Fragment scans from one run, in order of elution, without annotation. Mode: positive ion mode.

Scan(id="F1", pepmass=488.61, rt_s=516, ms2=[(142.73, 45), (165.82, 49), (181.98, 46), (199.91, 53), (218.33, 48), (240.67, 39), (248.75, 54), (374.18, 40), (376.65, 100), (377.64, 50), (403.72, 44), (430.73, 39), (485.69, 63), (488.69, 55)])

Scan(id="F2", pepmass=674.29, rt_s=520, ms2=[(124.93, 24), (194.83, 24), (220.88, 29), (267.80, 31), (273.82, 24), (273.87, 36), (337.79, 31), (433.48, 25), (456.63, 26), (512.62, 26), (616.47, 29), (670.48, 31), (671.51, 39), (674.29, 100)])

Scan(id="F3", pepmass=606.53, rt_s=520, ms2=[(98.64, 13), (103.95, 13), (108.94, 14), (180.82, 14), (187.81, 17), (196.85, 17), (318.77, 14), (322.86, 15), (334.72, 14), (506.77, 15), (602.51, 18), (602.62, 16), (604.52, 58), (606.54, 100)])

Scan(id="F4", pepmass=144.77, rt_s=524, ms2=[(74.24, 4), (78.56, 33), (101.90, 37), (103.80, 100), (103.97, 9), (105.80, 39), (121.79, 33), (131.75, 31), (131.77, 62)])

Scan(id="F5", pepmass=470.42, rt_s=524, ms2=[(57.22, 31), (87.72, 29), (90.47, 31), (104.30, 31), (115.88, 62), (127.96, 28), (153.84, 60), (156.18, 36), (171.86, 100), (184.71, 30), (194.78, 28), (211.93, 51), (229.92, 36), (468.63, 29)])

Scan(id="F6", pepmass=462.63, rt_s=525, ms2=[(140.85, 10), (208.69, 6), (222.77, 7), (262.09, 7), (267.89, 8), (271.79, 7), (278.71, 6), (317.49, 6), (336.78, 6), (350.67, 31), (351.67, 17), (352.69, 16), (406.65, 9), (462.63, 100)])

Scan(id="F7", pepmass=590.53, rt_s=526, ms2=[(148.88, 24), (162.88, 15), (170.90, 14), (217.85, 14), (262.80, 13), (285.73, 14), (290.81, 16), (401.16, 15), (460.58, 14), (465.18, 13), (478.57, 16), (529.67, 16), (586.59, 13), (590.53, 100)])

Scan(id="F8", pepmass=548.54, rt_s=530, ms2=[(103.13, 48), (118.91, 73), (156.87, 56), (158.89, 47), (164.82, 63), (182.80, 88), (316.72, 64), (377.66, 55), (434.62, 53), (436.58, 100), (476.63, 60), (477.63, 79), (546.59, 67), (548.54, 96)])

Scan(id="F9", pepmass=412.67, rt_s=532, ms2=[(45.28, 9), (108.95, 9), (109.47, 10), (119.28, 9), (167.08, 8), (170.76, 32), (179.49, 9), (188.74, 100), (293.79, 8), (300.70, 75), (301.71, 20), (340.73, 9), (362.76, 9), (412.67, 55)])

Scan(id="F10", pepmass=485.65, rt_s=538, ms2=[(108.94, 11), (183.81, 10), (218.78, 10), (261.72, 15), (262.73, 9), (270.87, 10), (330.68, 13), (337.41, 10), (373.69, 80), (374.68, 23), (450.21, 10), (458.47, 9), (465.97, 10), (485.65, 100)])

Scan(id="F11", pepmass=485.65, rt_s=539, ms2=[(92.27, 7), (118.92, 7), (199.90, 7), (261.73, 16), (294.79, 6), (373.69, 62), (374.69, 30), (408.59, 6), (414.75, 7), (417.07, 7), (423.72, 7), (449.81, 7), (483.68, 6), (485.65, 100)])

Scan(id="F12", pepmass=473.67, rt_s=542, ms2=[(152.83, 10), (170.82, 31), (182.85, 11), (204.69, 12), (233.94, 8), (249.74, 9), (252.70, 8), (296.82, 8), (359.69, 12), (361.71, 47), (364.66, 17), (416.69, 8), (471.67, 10), (473.67, 100)])

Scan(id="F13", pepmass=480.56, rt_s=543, ms2=[(188.74, 11), (193.84, 16), (221.79, 12), (300.71, 67), (347.67, 9), (352.72, 9), (412.67, 100), (413.67, 29), (428.64, 9), (476.63, 14), (477.63, 9), (478.64, 10), (478.66, 12), (478.68, 12)])

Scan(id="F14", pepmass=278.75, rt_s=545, ms2=[(102.90, 26), (105.43, 22), (120.85, 32), (124.95, 31), (129.89, 24), (136.44, 30), (148.81, 100), (149.81, 23), (159.89, 26), (161.76, 24), (182.74, 23), (204.81, 23), (222.67, 23), (272.72, 23)])

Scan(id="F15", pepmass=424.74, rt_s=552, ms2=[(106.93, 9), (118.91, 11), (120.92, 10), (124.95, 9), (152.87, 9), (184.81, 11), (195.67, 9), (258.60, 11), (294.73, 9), (294.77, 10), (330.63, 10), (363.73, 14), (405.78, 11), (424.74, 100)])

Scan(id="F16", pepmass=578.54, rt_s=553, ms2=[(122.86, 19), (224.75, 30), (289.74, 17), (312.44, 16), (371.54, 16), (417.74, 19), (459.16, 16), (464.57, 25), (466.57, 23), (466.65, 18), (574.61, 36), (575.55, 20), (576.53, 100), (578.54, 88)])

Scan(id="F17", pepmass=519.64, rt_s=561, ms2=[(163.88, 19), (189.84, 19), (190.83, 30), (190.86, 15), (190.90, 15), (201.80, 18), (208.81, 15), (249.78, 100), (277.74, 34), (288.57, 16), (361.75, 20), (515.69, 15), (516.67, 18), (519.64, 25)])

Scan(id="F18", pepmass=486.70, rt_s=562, ms2=[(122.86, 25), (158.73, 29), (162.84, 26), (217.78, 26), (218.86, 30), (258.79, 26), (292.71, 29), (315.71, 33), (328.69, 25), (330.75, 26), (428.75, 26), (484.69, 63), (486.59, 32), (486.70, 100)])

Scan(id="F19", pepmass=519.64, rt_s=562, ms2=[(80.55, 16), (86.98, 13), (148.87, 15), (190.83, 13), (231.79, 30), (238.74, 13), (249.78, 100), (250.78, 18), (277.74, 25), (295.71, 37), (404.54, 13), (416.78, 13), (516.63, 16), (519.65, 31)])

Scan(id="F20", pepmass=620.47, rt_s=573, ms2=[(122.95, 45), (142.88, 73), (156.87, 45), (159.86, 97), (192.81, 46), (270.74, 48), (293.82, 46), (295.74, 43), (308.77, 45), (481.59, 45), (562.63, 47), (618.63, 68), (620.48, 100), (620.50, 80)])

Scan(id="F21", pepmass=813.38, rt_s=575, ms2=[(151.14, 22), (183.81, 100), (184.81, 28), (188.82, 24), (318.71, 23), (380.62, 22), (518.62, 25), (745.43, 24), (754.40, 34), (755.40, 46), (810.38, 28), (810.39, 22), (810.53, 28), (813.37, 35)])

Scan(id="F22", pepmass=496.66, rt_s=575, ms2=[(46.56, 14), (47.12, 13), (54.88, 15), (92.53, 17), (108.91, 28), (152.84, 14), (158.73, 28), (180.79, 100), (181.81, 17), (182.79, 14), (226.62, 29), (408.57, 15), (494.53, 20), (494.62, 45)])

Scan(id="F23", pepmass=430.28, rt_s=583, ms2=[(71.89, 14), (89.60, 15), (148.80, 13), (158.73, 59), (190.79, 15), (226.62, 100), (255.11, 14), (294.51, 14), (385.72, 14), (427.71, 20), (428.57, 19), (428.66, 18), (428.74, 18), (430.61, 16)])

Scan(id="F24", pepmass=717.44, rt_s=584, ms2=[(132.91, 32), (226.62, 73), (278.73, 35), (324.80, 71), (348.72, 38), (388.70, 32), (452.68, 35), (657.50, 39), (657.52, 36), (713.57, 36), (714.50, 68), (715.50, 36), (717.44, 100), (717.56, 54)])

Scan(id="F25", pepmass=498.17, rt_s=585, ms2=[(62.50, 17), (108.91, 28), (124.95, 16), (158.73, 100), (193.84, 21), (226.62, 68), (333.74, 17), (344.65, 19), (382.66, 30), (383.65, 18), (494.62, 64), (495.62, 32), (496.62, 26), (496.65, 19)])

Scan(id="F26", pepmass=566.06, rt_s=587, ms2=[(72.13, 16), (105.89, 16), (145.11, 14), (158.73, 39), (177.85, 17), (200.85, 18), (226.62, 100), (278.76, 15), (363.40, 16), (375.71, 17), (382.62, 15), (562.55, 24), (562.65, 16), (564.53, 24)])

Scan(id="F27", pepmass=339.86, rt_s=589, ms2=[(54.14, 12), (76.13, 14), (99.94, 12), (134.92, 20), (138.92, 12), (141.76, 11), (144.93, 18), (148.92, 11), (183.13, 11), (200.91, 13), (213.91, 17), (227.89, 11), (339.86, 100), (339.90, 16)])

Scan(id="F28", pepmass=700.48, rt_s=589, ms2=[(57.05, 18), (152.94, 20), (158.73, 35), (183.81, 60), (226.62, 70), (292.86, 23), (319.68, 31), (324.80, 85), (325.80, 47), (338.81, 26), (362.40, 56), (588.55, 26), (698.49, 22), (700.49, 100)])

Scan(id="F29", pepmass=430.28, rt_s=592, ms2=[(81.08, 25), (150.82, 23), (158.73, 51), (164.85, 100), (180.63, 26), (191.83, 24), (218.83, 24), (244.75, 30), (310.83, 23), (318.73, 25), (380.77, 22), (428.70, 31), (430.61, 26), (430.64, 34)])

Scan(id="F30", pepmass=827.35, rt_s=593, ms2=[(158.73, 38), (183.80, 100), (226.62, 21), (290.73, 20), (319.74, 20), (330.72, 19), (359.17, 20), (384.73, 19), (417.58, 25), (488.15, 20), (584.57, 19), (758.46, 23), (827.35, 53), (827.44, 21)])

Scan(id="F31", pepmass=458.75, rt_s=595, ms2=[(108.91, 57), (122.87, 53), (138.87, 44), (170.81, 44), (282.72, 48), (304.73, 56), (313.29, 45), (335.48, 53), (395.25, 48), (402.68, 54), (456.58, 62), (456.66, 67), (458.67, 91), (458.75, 100)])

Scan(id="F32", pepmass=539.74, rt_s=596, ms2=[(255.89, 58), (282.85, 30), (283.88, 34), (310.84, 79), (311.84, 23), (451.66, 13), (468.65, 20), (468.66, 23), (494.54, 18), (536.53, 16), (536.64, 15), (537.76, 15), (539.64, 20), (539.75, 100)])

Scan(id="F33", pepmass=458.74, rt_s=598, ms2=[(154.84, 42), (184.62, 43), (187.82, 37), (188.82, 42), (193.81, 43), (212.77, 39), (230.75, 36), (236.71, 38), (278.76, 41), (346.64, 40), (360.76, 38), (458.59, 48), (458.64, 54), (458.74, 100)])

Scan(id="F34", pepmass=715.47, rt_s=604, ms2=[(120.39, 14), (148.54, 14), (183.80, 23), (195.91, 14), (334.74, 22), (388.69, 14), (646.56, 15), (660.26, 14), (712.49, 24), (712.54, 25), (713.43, 14), (713.58, 16), (713.62, 20), (715.46, 100)])

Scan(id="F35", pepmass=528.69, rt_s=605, ms2=[(116.88, 9), (122.94, 9), (155.88, 10), (158.73, 10), (160.65, 10), (191.83, 11), (246.76, 9), (287.87, 9), (296.76, 9), (323.21, 9), (456.74, 10), (525.64, 12), (526.67, 26), (528.68, 100)])

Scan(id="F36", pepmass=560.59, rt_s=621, ms2=[(218.60, 14), (280.76, 11), (336.67, 14), (448.63, 33), (449.63, 12), (478.13, 10), (492.67, 12), (556.67, 19), (557.67, 18), (558.60, 11), (558.64, 15), (558.68, 17), (560.50, 14), (560.59, 100)])

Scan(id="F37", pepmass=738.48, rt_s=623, ms2=[(183.80, 27), (192.09, 22), (238.75, 21), (250.73, 21), (307.70, 100), (321.70, 21), (325.68, 25), (364.76, 29), (574.59, 67), (575.59, 31), (671.43, 28), (734.45, 22), (736.42, 22), (738.48, 99)])

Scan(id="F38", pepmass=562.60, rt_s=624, ms2=[(158.73, 13), (168.80, 9), (212.70, 8), (223.33, 7), (226.62, 33), (240.73, 7), (450.64, 24), (451.64, 8), (492.66, 7), (559.60, 8), (559.66, 9), (560.59, 11), (562.55, 11), (562.60, 100)])

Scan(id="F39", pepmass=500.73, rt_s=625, ms2=[(115.83, 13), (158.73, 78), (200.32, 14), (208.46, 13), (226.62, 52), (227.62, 15), (360.65, 14), (400.72, 12), (498.65, 13), (498.71, 19), (500.52, 17), (500.64, 19), (500.73, 100), (500.80, 12)])

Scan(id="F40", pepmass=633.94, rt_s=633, ms2=[(158.73, 18), (180.79, 7), (226.62, 100), (483.72, 8), (497.59, 8), (566.37, 7), (568.48, 8), (575.58, 9), (588.62, 10), (630.49, 8), (630.64, 11), (631.48, 14), (631.58, 9), (631.61, 9)])

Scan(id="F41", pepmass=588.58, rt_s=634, ms2=[(190.90, 37), (262.79, 38), (264.79, 55), (265.80, 39), (282.78, 55), (306.69, 38), (344.66, 41), (585.62, 48), (585.69, 50), (586.57, 86), (586.62, 63), (586.67, 44), (588.58, 100), (588.67, 42)])

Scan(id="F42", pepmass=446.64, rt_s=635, ms2=[(54.35, 28), (75.91, 33), (224.78, 28), (288.68, 31), (288.71, 28), (295.65, 31), (321.74, 28), (388.65, 26), (430.66, 26), (444.59, 38), (444.65, 30), (444.71, 100), (446.64, 65), (446.69, 35)])

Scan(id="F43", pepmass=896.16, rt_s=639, ms2=[(248.22, 18), (389.73, 18), (414.57, 30), (469.37, 18), (470.54, 24), (562.40, 100), (563.40, 65), (618.38, 19), (619.38, 26), (674.37, 44), (728.22, 30), (818.45, 18), (891.33, 19), (894.41, 18)])

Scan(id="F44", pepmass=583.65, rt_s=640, ms2=[(158.73, 30), (236.83, 30), (236.86, 31), (268.74, 30), (282.84, 40), (310.84, 48), (312.84, 41), (331.81, 34), (333.68, 30), (403.71, 37), (448.51, 31), (491.48, 39), (581.73, 43), (583.65, 100)])

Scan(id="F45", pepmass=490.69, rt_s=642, ms2=[(107.61, 47), (166.65, 50), (192.84, 47), (318.72, 47), (342.79, 51), (433.63, 49), (487.63, 48), (487.70, 63), (488.58, 73), (488.60, 56), (488.62, 82), (488.70, 66), (490.65, 48), (490.69, 100)])

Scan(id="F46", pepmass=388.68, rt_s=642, ms2=[(107.93, 23), (148.81, 24), (192.80, 21), (196.82, 18), (252.78, 18), (254.47, 21), (277.83, 22), (294.68, 19), (315.46, 20), (341.70, 18), (386.63, 22), (386.67, 19), (386.71, 29), (388.68, 100)])

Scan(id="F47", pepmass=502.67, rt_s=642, ms2=[(148.88, 35), (190.79, 35), (226.63, 43), (276.73, 33), (370.63, 37), (416.72, 36), (483.68, 36), (499.72, 39), (500.65, 58), (500.73, 100), (502.59, 71), (502.62, 41), (502.67, 82), (502.76, 35)])

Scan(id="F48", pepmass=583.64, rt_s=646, ms2=[(46.17, 16), (118.47, 20), (122.87, 18), (222.34, 20), (226.62, 28), (231.19, 17), (250.77, 16), (297.87, 16), (309.86, 17), (310.84, 27), (330.40, 16), (401.73, 17), (581.73, 23), (583.64, 100)])

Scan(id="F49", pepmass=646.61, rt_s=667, ms2=[(94.94, 12), (192.82, 10), (195.78, 10), (341.81, 10), (432.82, 11), (572.60, 10), (628.62, 11), (642.47, 11), (642.58, 16), (642.62, 18), (643.61, 12), (644.51, 13), (644.55, 11), (646.60, 100)])

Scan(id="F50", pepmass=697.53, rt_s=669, ms2=[(142.73, 11), (180.78, 14), (181.78, 20), (190.79, 22), (206.76, 13), (208.78, 14), (234.71, 17), (252.70, 100), (253.70, 14), (254.70, 14), (270.68, 39), (308.68, 34), (326.66, 22), (539.03, 10)])

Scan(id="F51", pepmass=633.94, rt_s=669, ms2=[(142.66, 10), (146.45, 11), (158.73, 20), (192.79, 10), (226.62, 100), (294.51, 14), (362.40, 13), (376.70, 10), (456.76, 11), (567.64, 11), (597.53, 11), (630.56, 26), (631.53, 12), (632.44, 11)])

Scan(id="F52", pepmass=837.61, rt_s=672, ms2=[(183.17, 24), (183.81, 29), (226.62, 41), (362.39, 100), (419.71, 26), (430.28, 77), (566.07, 27), (702.47, 73), (702.54, 26), (703.47, 49), (765.34, 67), (766.35, 31), (767.35, 24), (835.21, 25)])

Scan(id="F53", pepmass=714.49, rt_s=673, ms2=[(70.28, 13), (373.73, 12), (598.65, 12), (646.61, 100), (647.61, 31), (648.61, 14), (649.62, 11), (651.13, 11), (672.90, 12), (710.57, 22), (710.65, 12), (711.58, 13), (712.59, 23), (714.45, 17)])

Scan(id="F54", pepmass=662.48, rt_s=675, ms2=[(54.83, 13), (122.86, 13), (122.90, 16), (390.63, 14), (494.53, 46), (495.54, 28), (550.52, 100), (551.52, 49), (606.50, 53), (606.53, 18), (607.49, 22), (645.72, 12), (658.60, 14), (662.47, 14)])

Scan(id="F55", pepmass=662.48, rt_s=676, ms2=[(438.56, 22), (494.54, 67), (495.54, 20), (550.52, 100), (550.67, 8), (551.52, 20), (552.52, 11), (558.59, 9), (606.50, 56), (607.50, 29), (608.50, 16), (658.67, 8), (662.48, 31), (662.54, 18)])

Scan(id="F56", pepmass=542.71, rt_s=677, ms2=[(153.14, 21), (180.83, 19), (257.26, 25), (265.88, 21), (279.76, 21), (292.67, 19), (294.72, 20), (306.66, 20), (310.83, 21), (370.62, 20), (540.57, 23), (540.70, 48), (542.60, 32), (542.71, 100)])

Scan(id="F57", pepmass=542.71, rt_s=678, ms2=[(116.88, 27), (204.74, 24), (246.85, 28), (259.74, 25), (292.73, 26), (300.85, 26), (336.53, 24), (409.41, 24), (481.32, 31), (539.73, 24), (540.70, 35), (542.58, 24), (542.64, 31), (542.72, 100)])

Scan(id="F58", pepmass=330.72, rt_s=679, ms2=[(197.03, 3), (248.81, 14), (258.77, 13), (328.72, 28), (330.72, 100)])

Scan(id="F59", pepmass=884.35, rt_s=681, ms2=[(176.17, 29), (215.81, 25), (216.79, 46), (219.29, 26), (226.62, 39), (262.75, 25), (320.48, 25), (415.67, 25), (429.10, 26), (540.51, 33), (684.44, 31), (703.37, 28), (881.58, 26), (884.37, 100)])

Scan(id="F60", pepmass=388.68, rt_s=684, ms2=[(128.92, 41), (149.17, 47), (162.38, 39), (174.78, 38), (233.72, 44), (239.49, 45), (274.77, 45), (282.73, 49), (286.70, 47), (340.69, 43), (386.63, 42), (388.60, 40), (388.67, 100), (388.73, 46)])

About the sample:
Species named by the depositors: Bryozoans and Tunicates
Mass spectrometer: maXis
Study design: Benthic interaction samples (mostly bryozoans and tunicates) were collected from ARMS plates in Moorea.
Preparation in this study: Extracted with ethyl acetate and methanol; UPLC-MS/MS on a Bruker maXis qTOF.
Method: UPLC-MS/MS qTOF maXis
Setting: ARMS plates, Moorea, Pacific Ocean
Extract: ethyl acetate and methanol
Title: Moorea Interactions 2014 UPLC-MS/MS qTOF Maxis
MassIVE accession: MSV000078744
